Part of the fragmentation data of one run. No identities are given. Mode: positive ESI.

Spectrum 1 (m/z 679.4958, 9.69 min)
[204.111, 27]
[207.168, 7]
[222.124, 7]
[273.111, 7]
[339.152, 8]
[355.173, 9]
[413.197, 18]
[647.384, 8]
[647.462, 44]
[648.470, 27]
[649.465, 7]
[676.569, 12]
[677.514, 19]
[679.496, 100]

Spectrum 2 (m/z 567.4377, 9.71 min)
[137.063, 1]
[159.087, 1]
[161.112, 1]
[175.152, 1]
[197.081, 2]
[278.211, 1]
[285.189, 1]
[564.461, 2]
[564.607, 2]
[565.354, 1]
[565.431, 4]
[565.484, 3]
[565.610, 2]
[567.437, 100]

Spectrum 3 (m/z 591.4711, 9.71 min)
[133.105, 3]
[225.102, 3]
[245.151, 4]
[309.199, 3]
[333.237, 6]
[334.238, 3]
[557.444, 4]
[561.408, 3]
[588.418, 8]
[588.478, 12]
[589.335, 3]
[589.461, 16]
[589.505, 22]
[591.471, 100]

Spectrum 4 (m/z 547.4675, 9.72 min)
[137.060, 2]
[145.109, 1]
[182.085, 3]
[217.201, 2]
[264.228, 3]
[267.200, 1]
[279.215, 1]
[282.249, 3]
[543.434, 1]
[544.442, 5]
[545.347, 2]
[545.456, 6]
[545.507, 1]
[547.464, 100]

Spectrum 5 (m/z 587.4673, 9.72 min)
[135.094, 3]
[149.087, 3]
[149.126, 3]
[177.136, 4]
[189.101, 3]
[219.056, 8]
[221.081, 6]
[320.229, 3]
[401.341, 3]
[571.490, 3]
[584.481, 12]
[585.333, 4]
[585.475, 29]
[587.474, 100]

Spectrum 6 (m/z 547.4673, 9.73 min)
[107.085, 1]
[157.101, 1]
[182.083, 1]
[211.144, 1]
[264.203, 1]
[264.235, 1]
[282.244, 2]
[298.327, 1]
[304.179, 1]
[323.222, 1]
[544.373, 1]
[544.460, 4]
[545.446, 4]
[547.466, 100]

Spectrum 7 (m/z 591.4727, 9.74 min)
[137.058, 10]
[217.191, 6]
[221.074, 11]
[307.276, 7]
[325.188, 6]
[331.266, 9]
[332.262, 8]
[333.230, 10]
[561.431, 7]
[588.477, 28]
[589.428, 24]
[589.476, 69]
[589.510, 63]
[591.478, 100]

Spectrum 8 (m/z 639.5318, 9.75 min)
[175.152, 2]
[323.205, 2]
[382.192, 3]
[489.365, 3]
[573.439, 3]
[574.474, 6]
[609.460, 4]
[610.453, 4]
[623.513, 7]
[624.503, 4]
[636.428, 7]
[636.509, 8]
[637.482, 12]
[639.529, 100]

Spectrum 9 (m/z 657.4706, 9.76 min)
[136.067, 3]
[419.307, 17]
[420.316, 11]
[589.379, 8]
[589.478, 100]
[590.482, 31]
[591.477, 12]
[625.478, 3]
[626.453, 3]
[627.482, 4]
[654.460, 7]
[654.520, 10]
[655.380, 6]
[655.526, 76]

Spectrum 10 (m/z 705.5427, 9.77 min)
[181.128, 1]
[495.263, 3]
[551.333, 5]
[552.312, 1]
[607.392, 4]
[635.515, 1]
[663.457, 3]
[664.461, 1]
[702.511, 2]
[702.565, 2]
[703.514, 2]
[703.554, 3]
[703.609, 2]
[705.543, 100]

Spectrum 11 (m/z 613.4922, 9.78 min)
[167.060, 9]
[239.093, 9]
[285.015, 5]
[286.010, 4]
[299.061, 5]
[333.243, 5]
[355.070, 8]
[356.068, 5]
[547.465, 8]
[579.438, 5]
[610.494, 6]
[611.423, 10]
[611.502, 13]
[613.484, 100]

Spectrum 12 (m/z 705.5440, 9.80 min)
[439.206, 5]
[495.223, 9]
[495.270, 29]
[496.271, 7]
[551.232, 3]
[551.328, 30]
[552.330, 6]
[607.394, 23]
[608.392, 6]
[663.452, 16]
[702.542, 3]
[703.518, 3]
[703.570, 4]
[705.545, 100]

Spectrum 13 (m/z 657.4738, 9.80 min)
[129.049, 6]
[136.062, 18]
[327.222, 7]
[419.312, 55]
[420.309, 9]
[589.297, 9]
[589.481, 100]
[590.475, 36]
[591.483, 14]
[593.503, 6]
[627.519, 7]
[637.514, 8]
[654.520, 24]
[655.531, 78]

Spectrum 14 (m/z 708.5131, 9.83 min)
[439.204, 20]
[495.266, 78]
[496.233, 9]
[496.271, 13]
[551.262, 19]
[551.334, 67]
[552.326, 30]
[553.345, 14]
[607.390, 50]
[608.398, 24]
[663.450, 30]
[705.445, 12]
[705.542, 100]
[706.550, 69]

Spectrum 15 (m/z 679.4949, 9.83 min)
[413.196, 17]
[445.321, 10]
[495.268, 30]
[496.264, 11]
[551.325, 33]
[552.328, 19]
[607.392, 20]
[608.396, 11]
[615.497, 52]
[647.465, 32]
[649.475, 12]
[663.445, 10]
[677.518, 10]
[679.494, 100]

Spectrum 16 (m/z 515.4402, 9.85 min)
[207.153, 2]
[217.198, 3]
[233.186, 3]
[251.208, 2]
[257.229, 3]
[283.237, 2]
[291.206, 2]
[513.419, 5]
[515.441, 100]

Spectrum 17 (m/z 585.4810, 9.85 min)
[145.102, 3]
[173.136, 5]
[184.110, 4]
[206.154, 5]
[273.227, 4]
[302.186, 3]
[303.230, 30]
[304.238, 4]
[305.194, 4]
[305.234, 4]
[329.235, 4]
[582.461, 4]
[583.445, 14]
[585.485, 100]

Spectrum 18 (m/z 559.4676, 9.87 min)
[128.075, 5]
[129.073, 2]
[163.126, 1]
[165.092, 10]
[166.097, 2]
[178.129, 2]
[266.227, 1]
[303.229, 1]
[335.203, 4]
[556.439, 2]
[556.486, 2]
[557.413, 2]
[557.474, 3]
[559.466, 100]

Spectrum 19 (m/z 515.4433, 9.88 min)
[121.104, 4]
[190.149, 4]
[230.145, 6]
[251.215, 5]
[256.265, 6]
[258.176, 4]
[456.202, 4]
[512.349, 4]
[512.488, 4]
[513.386, 4]
[513.427, 7]
[515.443, 100]

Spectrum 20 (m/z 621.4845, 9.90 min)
[175.148, 6]
[393.967, 8]
[413.981, 6]
[475.972, 7]
[477.990, 11]
[540.006, 29]
[558.011, 10]
[589.457, 100]
[590.456, 42]
[591.465, 13]
[618.480, 7]
[619.496, 13]
[619.531, 16]
[621.486, 59]

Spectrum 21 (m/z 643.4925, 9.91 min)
[109.105, 11]
[249.187, 13]
[363.224, 22]
[463.364, 20]
[541.414, 51]
[542.348, 9]
[542.422, 26]
[543.428, 14]
[575.490, 11]
[623.499, 13]
[624.505, 10]
[640.487, 14]
[640.532, 27]
[641.502, 100]

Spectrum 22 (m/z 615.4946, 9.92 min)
[165.123, 3]
[206.157, 2]
[333.275, 2]
[335.238, 3]
[335.259, 2]
[582.479, 9]
[583.502, 5]
[584.428, 2]
[597.487, 3]
[598.501, 3]
[612.497, 7]
[613.342, 5]
[613.503, 29]
[615.491, 100]

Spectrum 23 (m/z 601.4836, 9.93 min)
[136.081, 2]
[193.122, 4]
[234.105, 2]
[235.082, 2]
[237.109, 4]
[273.224, 2]
[301.222, 2]
[302.225, 3]
[452.355, 3]
[566.460, 2]
[569.442, 2]
[598.481, 6]
[599.477, 19]
[601.477, 100]

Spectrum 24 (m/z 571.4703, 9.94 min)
[149.098, 9]
[163.118, 17]
[179.138, 11]
[192.158, 8]
[195.137, 10]
[208.206, 15]
[211.155, 9]
[248.209, 15]
[301.218, 94]
[302.210, 25]
[308.263, 8]
[568.471, 22]
[569.469, 56]
[571.468, 100]

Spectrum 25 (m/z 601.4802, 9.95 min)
[164.148, 1]
[178.092, 1]
[193.119, 2]
[233.082, 1]
[234.087, 1]
[338.274, 1]
[377.220, 1]
[568.474, 1]
[569.473, 1]
[571.467, 1]
[584.505, 1]
[598.483, 2]
[599.465, 4]
[601.478, 100]

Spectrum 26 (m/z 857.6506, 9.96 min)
[158.963, 3]
[198.136, 2]
[226.960, 5]
[274.146, 3]
[274.189, 26]
[370.354, 2]
[388.251, 5]
[488.336, 2]
[756.598, 5]
[854.601, 3]
[854.678, 3]
[855.594, 3]
[855.716, 4]
[857.648, 100]

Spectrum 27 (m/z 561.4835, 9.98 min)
[113.056, 3]
[164.082, 4]
[191.064, 4]
[234.185, 5]
[312.334, 4]
[318.246, 9]
[320.257, 3]
[390.268, 3]
[558.406, 4]
[558.481, 8]
[559.293, 3]
[559.358, 6]
[559.466, 56]
[561.481, 100]

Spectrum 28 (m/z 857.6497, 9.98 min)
[226.957, 6]
[274.190, 27]
[275.184, 6]
[293.211, 3]
[369.327, 3]
[369.354, 3]
[388.257, 7]
[389.258, 4]
[488.365, 3]
[756.600, 3]
[757.578, 4]
[854.638, 5]
[855.669, 9]
[857.649, 100]

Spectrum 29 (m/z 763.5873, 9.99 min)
[101.075, 11]
[102.130, 20]
[369.351, 8]
[393.310, 14]
[692.536, 20]
[693.513, 9]
[693.563, 10]
[760.538, 10]
[760.640, 9]
[761.514, 13]
[761.586, 20]
[761.640, 13]
[761.687, 9]
[763.585, 100]

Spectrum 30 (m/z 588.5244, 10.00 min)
[135.083, 9]
[147.113, 6]
[175.109, 6]
[191.144, 6]
[208.208, 11]
[303.227, 5]
[305.269, 6]
[314.210, 7]
[556.467, 40]
[557.476, 10]
[585.442, 23]
[585.487, 45]
[586.495, 37]
[588.523, 100]

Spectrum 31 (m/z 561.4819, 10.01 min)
[165.094, 8]
[191.072, 5]
[319.162, 5]
[320.251, 13]
[446.378, 7]
[474.257, 5]
[532.495, 5]
[558.400, 6]
[558.439, 6]
[558.476, 10]
[559.321, 5]
[559.371, 12]
[559.462, 84]
[561.487, 100]

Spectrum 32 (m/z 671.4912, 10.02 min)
[147.047, 12]
[327.221, 9]
[568.406, 10]
[569.441, 12]
[601.399, 13]
[601.489, 11]
[603.493, 57]
[604.496, 18]
[637.512, 10]
[651.535, 17]
[668.526, 24]
[668.555, 25]
[669.429, 17]
[669.545, 100]

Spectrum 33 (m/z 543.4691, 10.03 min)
[151.116, 7]
[178.123, 7]
[185.139, 5]
[219.098, 5]
[256.206, 5]
[302.218, 5]
[311.298, 6]
[321.237, 5]
[540.451, 6]
[541.314, 7]
[541.401, 20]
[541.456, 80]
[541.536, 7]
[543.468, 100]

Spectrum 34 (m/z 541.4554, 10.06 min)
[155.092, 2]
[164.146, 2]
[190.137, 2]
[197.133, 3]
[200.133, 2]
[217.148, 2]
[256.259, 4]
[302.209, 2]
[303.317, 2]
[311.291, 3]
[379.040, 2]
[539.400, 4]
[539.451, 13]
[541.456, 100]

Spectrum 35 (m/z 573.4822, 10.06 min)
[107.091, 3]
[121.095, 3]
[208.188, 4]
[208.207, 5]
[283.214, 4]
[289.259, 3]
[317.244, 3]
[514.420, 3]
[538.421, 6]
[539.467, 5]
[556.535, 3]
[570.478, 11]
[571.482, 22]
[573.477, 100]

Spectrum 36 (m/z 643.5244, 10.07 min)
[147.121, 9]
[569.449, 8]
[573.479, 21]
[575.484, 9]
[577.467, 13]
[609.450, 7]
[609.487, 11]
[610.487, 11]
[625.529, 12]
[626.515, 8]
[640.495, 11]
[640.545, 12]
[641.535, 71]
[643.528, 100]

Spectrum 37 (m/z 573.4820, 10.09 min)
[97.088, 3]
[162.097, 3]
[208.201, 3]
[218.163, 3]
[348.251, 3]
[538.460, 5]
[539.463, 3]
[543.444, 4]
[545.461, 3]
[570.445, 9]
[570.495, 10]
[571.388, 5]
[571.477, 12]
[573.481, 100]

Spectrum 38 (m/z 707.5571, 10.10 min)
[254.169, 4]
[337.216, 3]
[427.265, 3]
[495.265, 5]
[573.491, 3]
[641.506, 11]
[642.510, 3]
[643.557, 3]
[686.560, 3]
[704.542, 10]
[704.577, 11]
[705.428, 4]
[705.537, 17]
[707.558, 100]

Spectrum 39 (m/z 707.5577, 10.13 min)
[105.075, 8]
[111.116, 5]
[141.079, 5]
[336.273, 6]
[369.339, 5]
[569.491, 10]
[570.497, 6]
[641.521, 16]
[673.507, 6]
[704.523, 32]
[704.555, 28]
[705.398, 5]
[705.541, 26]
[707.563, 100]

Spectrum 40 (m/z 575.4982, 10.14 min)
[175.111, 2]
[180.142, 1]
[187.108, 1]
[207.109, 1]
[208.203, 1]
[210.110, 3]
[210.197, 1]
[219.092, 1]
[433.389, 2]
[541.462, 1]
[543.485, 2]
[572.496, 2]
[573.479, 16]
[575.499, 100]

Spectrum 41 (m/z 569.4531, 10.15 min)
[111.085, 6]
[111.123, 5]
[158.965, 9]
[208.204, 8]
[219.101, 10]
[226.960, 6]
[279.218, 6]
[301.213, 6]
[312.303, 5]
[312.328, 5]
[566.460, 12]
[566.619, 5]
[567.441, 25]
[569.456, 100]

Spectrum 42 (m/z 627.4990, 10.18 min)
[109.104, 7]
[206.160, 6]
[261.116, 10]
[339.282, 14]
[341.275, 5]
[594.395, 5]
[594.483, 18]
[595.447, 7]
[595.486, 7]
[596.476, 9]
[624.524, 7]
[624.566, 7]
[625.521, 11]
[627.492, 100]

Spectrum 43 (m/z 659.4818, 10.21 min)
[217.198, 4]
[301.210, 7]
[591.384, 6]
[591.492, 100]
[592.498, 32]
[593.482, 7]
[594.505, 4]
[616.490, 4]
[627.512, 4]
[628.489, 4]
[656.479, 8]
[656.544, 10]
[657.377, 5]
[657.542, 37]

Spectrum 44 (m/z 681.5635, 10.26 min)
[167.059, 19]
[221.078, 8]
[225.044, 20]
[239.091, 21]
[299.062, 9]
[355.035, 12]
[355.066, 32]
[359.027, 33]
[360.032, 8]
[429.086, 23]
[617.508, 58]
[678.501, 9]
[679.525, 12]
[681.563, 100]

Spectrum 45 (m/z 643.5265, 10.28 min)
[136.089, 4]
[179.135, 4]
[194.148, 4]
[205.158, 4]
[206.154, 4]
[222.149, 11]
[243.215, 5]
[260.238, 6]
[575.511, 4]
[612.522, 4]
[626.522, 5]
[640.534, 10]
[641.525, 43]
[643.528, 100]

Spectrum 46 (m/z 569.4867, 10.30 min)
[109.109, 4]
[113.070, 2]
[121.106, 2]
[151.097, 2]
[164.153, 2]
[183.120, 3]
[268.216, 2]
[311.291, 3]
[566.613, 3]
[567.435, 4]
[567.471, 8]
[567.597, 2]
[567.624, 4]
[569.487, 100]

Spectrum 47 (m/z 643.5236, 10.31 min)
[95.091, 6]
[112.077, 7]
[121.057, 6]
[222.120, 5]
[222.147, 6]
[260.234, 12]
[278.234, 5]
[625.501, 8]
[626.587, 5]
[640.535, 8]
[641.329, 6]
[641.420, 7]
[641.521, 58]
[643.524, 100]

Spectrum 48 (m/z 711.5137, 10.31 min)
[327.203, 4]
[327.229, 5]
[571.420, 2]
[611.467, 2]
[643.379, 3]
[643.526, 100]
[644.422, 5]
[644.528, 45]
[645.533, 15]
[707.581, 3]
[708.523, 5]
[708.588, 11]
[709.546, 9]
[711.508, 5]

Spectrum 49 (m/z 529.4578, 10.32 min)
[95.094, 7]
[112.087, 4]
[208.134, 3]
[246.220, 4]
[295.119, 4]
[299.192, 4]
[527.399, 4]
[527.451, 4]
[529.458, 100]

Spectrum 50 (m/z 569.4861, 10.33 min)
[109.106, 2]
[144.087, 2]
[145.108, 3]
[151.112, 2]
[153.141, 3]
[172.167, 3]
[190.061, 2]
[209.215, 3]
[248.186, 2]
[540.440, 2]
[566.621, 2]
[567.462, 11]
[567.624, 4]
[569.483, 100]

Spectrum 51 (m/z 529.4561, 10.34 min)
[95.095, 7]
[109.090, 6]
[137.047, 5]
[222.142, 6]
[259.235, 5]
[307.239, 5]
[529.456, 100]

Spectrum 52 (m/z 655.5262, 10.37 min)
[121.105, 4]
[161.132, 5]
[192.141, 6]
[203.082, 4]
[369.356, 8]
[571.481, 5]
[591.487, 17]
[623.501, 13]
[624.500, 8]
[625.494, 7]
[652.530, 11]
[653.506, 17]
[653.542, 18]
[655.526, 100]

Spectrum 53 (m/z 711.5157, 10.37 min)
[109.102, 4]
[339.279, 5]
[431.369, 5]
[643.267, 5]
[643.522, 100]
[644.358, 5]
[644.527, 62]
[645.457, 5]
[645.525, 14]
[708.513, 8]
[708.575, 8]
[709.480, 12]
[709.558, 23]
[711.508, 8]

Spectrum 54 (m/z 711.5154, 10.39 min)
[105.073, 4]
[254.149, 4]
[361.265, 4]
[471.368, 4]
[643.528, 100]
[644.396, 5]
[644.448, 11]
[644.526, 48]
[645.535, 11]
[707.583, 5]
[708.548, 9]
[709.418, 4]
[709.452, 6]
[709.569, 27]

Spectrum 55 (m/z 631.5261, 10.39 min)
[135.106, 3]
[201.175, 3]
[262.230, 3]
[277.171, 3]
[347.271, 3]
[595.490, 4]
[597.466, 8]
[598.478, 5]
[599.495, 3]
[628.477, 7]
[628.526, 8]
[628.632, 3]
[629.514, 73]
[631.523, 100]

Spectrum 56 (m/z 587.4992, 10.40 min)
[135.042, 13]
[157.112, 11]
[208.204, 8]
[211.165, 9]
[253.135, 12]
[291.200, 11]
[307.199, 9]
[330.275, 8]
[352.346, 8]
[557.994, 10]
[569.520, 9]
[585.455, 8]
[585.522, 27]
[587.503, 100]

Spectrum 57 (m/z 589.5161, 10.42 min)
[121.104, 10]
[208.202, 6]
[209.167, 5]
[223.152, 4]
[224.124, 5]
[297.218, 5]
[305.191, 4]
[332.251, 4]
[346.251, 7]
[586.502, 10]
[587.329, 5]
[587.422, 10]
[587.501, 41]
[589.514, 100]

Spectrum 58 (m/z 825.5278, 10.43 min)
[142.942, 11]
[161.135, 4]
[191.144, 4]
[230.159, 10]
[246.147, 4]
[297.181, 6]
[453.350, 5]
[456.325, 4]
[618.501, 4]
[740.615, 4]
[741.611, 4]
[822.618, 5]
[823.693, 5]
[825.533, 100]

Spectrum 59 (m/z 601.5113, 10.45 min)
[105.070, 11]
[179.111, 7]
[179.142, 9]
[206.163, 7]
[317.264, 8]
[330.254, 7]
[569.501, 11]
[570.463, 11]
[571.513, 9]
[598.522, 25]
[599.459, 17]
[599.506, 36]
[599.532, 38]
[601.511, 100]

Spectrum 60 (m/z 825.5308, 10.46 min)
[142.944, 7]
[230.171, 7]
[369.356, 7]
[372.262, 6]
[506.242, 4]
[545.358, 4]
[794.650, 4]
[822.599, 4]
[822.651, 5]
[822.697, 6]
[823.405, 4]
[823.639, 7]
[823.719, 4]
[825.525, 100]

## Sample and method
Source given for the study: animalia
Mass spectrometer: maXis
Preparation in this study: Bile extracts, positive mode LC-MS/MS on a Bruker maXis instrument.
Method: positive mode LC-MS/MS, maXis
Material: bile
Study: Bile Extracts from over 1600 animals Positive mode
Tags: Bile Acids, Animals, Bile Salts
